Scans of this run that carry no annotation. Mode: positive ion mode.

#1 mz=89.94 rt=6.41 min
57.939 3
68.993 14
72.044 7
73.052 4
73.103 3
77.999 100
82.996 52
87.004 49

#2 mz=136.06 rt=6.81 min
55.934 2
73.945 1
89.940 4
107.950 21
117.935 100
119.951 2

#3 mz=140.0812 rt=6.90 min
51.992 2
53.038 2
58.004 2
81.045 7
83.060 9
84.044 5
95.060 4
95.973 7
96.056 31
98.071 39
99.055 41
100.063 13
112.045 2
112.050 4
112.076 4
112.087 7
113.035 19
113.071 73
119.951 5
122.071 100
122.104 3
123.055 25
123.079 6

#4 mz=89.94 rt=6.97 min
59.080 5
68.993 10
72.044 20
73.052 17
77.999 100
81.032 4
82.996 66
87.004 68

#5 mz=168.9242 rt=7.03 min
55.932 1
67.926 1
67.963 1
71.927 1
89.938 1
113.964 4
119.951 4
119.974 5
120.024 3
123.066 1
123.080 4
124.956 2
124.980 2
125.974 9
126.959 2
127.039 5
127.963 2
129.053 4
135.093 1
141.066 3
141.979 6
142.966 2
145.974 2
147.043 1
150.914 9
151.039 2
151.061 2
151.075 6
152.094 3
165.885 1
168.925 100

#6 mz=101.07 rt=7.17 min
54.022 2
55.054 6
59.061 42
60.045 100
63.910 3
71.073 3
72.935 3
74.060 6
82.896 3
83.061 89
84.044 4
92.925 3

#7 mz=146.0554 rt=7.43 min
55.934 9
69.917 4
72.937 5
73.945 10
75.884 4
89.964 5
91.955 17
99.948 39
100.932 6
100.956 6
105.935 100
115.979 51
117.959 28
119.951 14
119.974 16
120.024 36
127.943 5
127.966 13
128.045 14
128.904 4
128.906 4
129.946 11
131.975 4
138.034 9

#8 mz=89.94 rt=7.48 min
50.915 3
55.043 3
56.932 3
68.994 16
72.044 9
73.084 4
77.999 100
82.996 67
87.004 58
87.077 3

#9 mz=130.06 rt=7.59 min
53.947 5
54.914 6
55.073 5
62.082 6
70.089 5
72.990 5
75.985 5
89.936 6
89.963 15
99.948 49
100.103 6
104.891 5
112.051 30
112.956 100
113.058 27
113.964 17
119.950 9
119.974 7
125.992 6

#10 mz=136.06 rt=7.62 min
89.940 4
107.950 21
117.935 100
120.024 1

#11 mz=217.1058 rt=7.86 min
83.086 2
111.044 5
111.080 4
129.055 1
155.070 100
173.081 45
173.869 1
199.097 45

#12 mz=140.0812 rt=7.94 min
57.045 5
60.996 5
61.933 5
70.078 4
74.945 4
81.045 10
83.060 8
83.083 4
95.973 17
96.056 30
96.120 5
97.040 7
98.071 45
99.055 35
100.063 10
100.893 4
103.047 5
112.087 6
113.035 23
113.071 64
122.071 100
122.097 7
123.055 19
123.079 6
133.972 5

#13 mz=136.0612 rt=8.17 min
55.931 2
66.948 2
67.032 2
73.945 2
81.990 2
89.940 3
97.053 2
107.950 24
112.040 2
113.932 2
117.935 100
119.055 2

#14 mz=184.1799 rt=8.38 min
87.996 1
96.081 25
97.076 1
98.096 22
106.037 2
119.974 3
122.122 1
126.128 16
129.979 1
136.006 2
139.123 100
165.901 4
167.154 32
169.908 1
174.045 1

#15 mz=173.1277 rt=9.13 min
51.948 4
52.900 4
75.047 5
80.061 4
86.084 46
87.092 25
88.002 4
88.076 10
93.070 4
100.076 5
112.076 21
114.091 82
128.107 7
155.070 21
155.118 100
156.102 21

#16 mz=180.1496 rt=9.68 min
59.990 2
72.029 1
73.980 1
75.061 1
98.022 1
109.076 5
111.092 2
122.096 8
135.951 1
137.107 100
139.123 15
144.035 1
152.970 1
154.145 1
163.123 89
168.197 1
170.914 3
180.150 36

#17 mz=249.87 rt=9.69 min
63.079 2
63.094 2
66.009 2
67.915 2
73.888 3
79.085 2
89.079 2
125.043 3
126.927 2
130.129 2
137.977 2
138.114 2
145.970 3
152.028 14
194.944 3
204.088 3
224.990 3
231.862 75
231.995 8
232.870 5
237.301 2
249.873 100

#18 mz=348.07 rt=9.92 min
119.035 1
136.062 100
249.873 37
250.005 25
267.883 19
302.924 2
304.800 2
329.839 4

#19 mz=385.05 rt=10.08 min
115.851 4
117.836 4
156.829 4
158.123 5
168.850 5
178.155 5
235.798 4
237.207 5
251.317 5
271.091 5
290.200 5
336.131 4
366.063 8
366.756 100
367.092 10
367.757 6
368.077 33

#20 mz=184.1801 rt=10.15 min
96.081 23
98.096 26
113.107 8
126.128 16
139.123 100
167.154 33
184.181 1

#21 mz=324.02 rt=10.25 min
89.103 2
118.019 2
119.003 5
121.968 1
129.023 3
138.065 2
146.050 100
146.172 1
146.174 1
183.191 2
190.042 2
190.987 24
204.166 2
211.118 2
236.045 11
244.068 2
252.040 6
268.912 2
278.066 8
279.181 5
280.873 6
288.245 2
305.830 2
306.061 11
306.829 4
324.023 3

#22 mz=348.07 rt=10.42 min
119.035 1
136.062 100
249.873 34
250.005 20
250.094 1
267.883 18
268.105 3
302.924 3
329.839 6
330.060 20

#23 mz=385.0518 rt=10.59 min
99.008 4
103.079 4
108.851 3
142.942 3
181.198 3
204.793 3
204.920 4
215.213 4
229.015 3
281.872 3
341.877 4
349.081 4
350.065 17
350.654 3
354.972 4
364.408 3
366.756 14
367.067 7
367.092 100
368.076 93

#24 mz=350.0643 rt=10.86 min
304.025 13
307.024 2
322.035 100
340.046 2
350.066 50

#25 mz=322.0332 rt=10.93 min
251.034 2
295.023 2
304.024 100
305.028 2
322.035 13

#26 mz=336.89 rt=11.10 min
127.884 1
153.184 1
171.024 1
210.149 5
238.917 52
239.916 1
256.928 23
258.093 1
271.178 1
285.228 1
318.884 100
319.885 1
336.894 21

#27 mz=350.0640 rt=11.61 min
304.024 12
307.024 2
322.035 100
340.045 3
350.066 22

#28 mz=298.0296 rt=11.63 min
71.992 4
108.140 5
151.877 6
157.985 7
161.070 6
161.107 5
197.843 6
218.989 14
250.039 5
253.128 100
253.165 12
262.773 7
273.894 5
279.020 5
280.873 37
281.077 8

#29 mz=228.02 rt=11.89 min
69.934 4
81.874 3
83.928 3
109.842 3
114.999 3
120.140 3
124.868 3
157.097 5
184.180 4
199.986 4
205.033 3
209.165 13
210.149 36
210.168 100
211.034 4

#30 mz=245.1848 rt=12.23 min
100.112 16
117.139 7
209.165 100
210.149 7
227.176 54
228.160 2

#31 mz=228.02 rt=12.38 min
50.930 1
60.922 2
73.924 2
77.965 2
79.944 2
92.901 2
100.933 2
103.025 2
113.107 4
136.111 2
156.082 2
157.097 6
158.001 2
165.096 2
173.937 2
177.131 2
184.180 4
188.968 2
209.165 13
210.088 2
210.168 100
211.089 2
225.824 2

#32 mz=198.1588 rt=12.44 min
85.076 2
94.871 1
94.938 1
111.092 38
112.977 1
119.954 1
122.096 2
123.071 1
132.072 1
137.034 3
137.107 4
140.093 1
143.814 1
154.061 4
154.134 34
158.002 1
165.053 1
180.041 2
180.102 4
180.149 100
181.043 1
181.097 6
181.133 2
188.110 1
191.145 1

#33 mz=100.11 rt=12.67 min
56.915 33
58.065 35
62.977 41
64.097 30
72.081 100
72.949 38
85.922 33
87.889 39
94.099 35

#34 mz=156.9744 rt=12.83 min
58.064 1
113.964 3
114.959 1
119.951 1
120.024 45
135.956 1
138.034 5
138.964 100
144.961 4
156.974 90

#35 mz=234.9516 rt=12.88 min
58.065 2
101.116 1
119.943 1
119.951 4
120.024 100
138.034 19
165.975 2
176.050 1
179.107 14
183.986 1
186.997 2
190.943 1
191.081 3
193.907 3
198.930 1
207.113 3
207.985 4
211.917 1
215.108 1
216.941 72
216.985 2
217.028 2
217.040 5
217.061 7
218.064 3
218.088 3
234.952 97

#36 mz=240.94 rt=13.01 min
119.951 2
120.024 45
138.034 8
145.019 1
163.030 2
170.022 4
172.030 3
180.041 6
186.045 3
187.029 1
190.040 2
194.917 2
197.033 1
197.067 19
197.972 2
200.025 1
208.995 2
212.927 8
214.041 8
222.930 100
222.951 1
223.046 5
223.145 1
224.030 7
224.129 1
224.975 3
240.940 82

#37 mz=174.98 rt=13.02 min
58.065 2
81.070 3
101.115 2
112.956 2
115.943 2
117.013 1
117.024 1
118.008 19
119.951 3
120.024 100
130.967 6
130.990 2
131.003 2
131.951 2
131.974 1
132.959 1
134.003 1
135.034 2
136.019 12
138.034 15
146.961 2
147.035 2
147.117 1
148.977 2
149.050 1
156.946 2
156.970 24
157.007 2
157.019 7
157.044 1
157.068 4
174.980 37

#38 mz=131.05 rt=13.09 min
58.065 1
89.940 2
98.047 3
112.956 74
119.951 2
120.024 100
121.005 7

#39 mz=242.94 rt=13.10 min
58.065 1
120.024 50
123.117 3
138.034 5
172.018 1
172.030 1
193.139 8
206.941 1
215.152 1
215.983 2
222.996 3
224.888 1
224.927 100
224.952 5
224.991 2
225.967 1
225.980 2
226.144 1
234.178 2
241.007 1
242.937 94

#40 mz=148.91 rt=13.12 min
58.065 3
105.013 2
119.951 4
120.024 100
121.029 1
121.101 1
130.008 1
130.950 2
130.967 12
131.003 2
131.008 3
131.049 1
133.014 1
138.034 12
140.037 2

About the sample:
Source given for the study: environmental samples
Instrument: LTQ Orbitrap Velos Pro
Material: stream water
Time: day 28
Treatment: DBNPA biocide
Health: hydraulic fracturing unimpacted
Microcosm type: biotic
Setting: West Elk stream
Study: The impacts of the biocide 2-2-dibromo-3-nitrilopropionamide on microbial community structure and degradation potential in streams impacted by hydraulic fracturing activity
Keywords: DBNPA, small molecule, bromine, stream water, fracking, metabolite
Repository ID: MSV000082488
